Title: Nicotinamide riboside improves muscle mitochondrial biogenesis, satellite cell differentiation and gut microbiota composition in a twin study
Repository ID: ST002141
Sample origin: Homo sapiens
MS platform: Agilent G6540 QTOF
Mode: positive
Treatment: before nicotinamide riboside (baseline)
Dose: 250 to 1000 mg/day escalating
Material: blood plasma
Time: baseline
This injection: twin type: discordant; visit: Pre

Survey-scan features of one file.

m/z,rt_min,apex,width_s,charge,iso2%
182.155,0.87,5.8e2,9,-,-
372.274,0.87,5.6e2,7,-,-
325.203,0.87,4.2e2,4,-,-
427.364,0.87,4.2e2,3,-,-
496.420,0.88,2.0e3,34,-,-
444.367,0.88,1.8e3,4,-,-
105.954,0.88,1.8e3,14,-,-
102.091,0.88,1.1e3,3,-,-
363.310,0.88,8.8e2,13,-,-
243.207,0.88,7.6e2,10,-,-
255.160,0.88,7.4e2,4,-,-
391.286,0.88,7.0e2,12,-,-
440.383,0.88,6.6e2,13,-,-
213.142,0.88,6.3e2,4,-,-
171.149,0.88,6.0e2,23,-,-
230.177,0.88,5.8e2,6,-,-
364.141,0.88,5.4e2,10,-,-
172.097,0.88,4.9e2,11,-,-
599.249,0.88,4.5e2,6,-,-
775.577,0.89,2.0e3,7,-,-
195.149,0.89,9.8e2,7,-,-
299.141,0.89,9.2e2,4,-,-
359.262,0.89,5.9e2,4,-,-
410.346,0.89,4.7e2,7,-,-
458.346,0.89,4.4e2,4,-,-
199.180,0.89,4.4e2,10,-,-
303.223,0.90,2.2e3,2,-,-
435.234,0.90,2.2e3,4,-,-
139.123,0.90,1.9e3,6,-,-
749.517,0.90,1.9e3,2,-,-
190.119,0.90,1.4e3,2,-,-
440.339,0.90,1.1e3,4,-,-
336.217,0.90,1.0e3,2,-,-
337.143,0.90,1.0e3,13,-,-
356.244,0.90,9.9e2,4,-,-
301.072,0.90,6.3e2,10,-,-
675.675,0.90,4.0e2,4,-,-
803.605,0.91,2.2e3,5,1,-
371.327,0.91,1.7e3,4,-,-
738.353,0.91,1.1e3,4,-,-
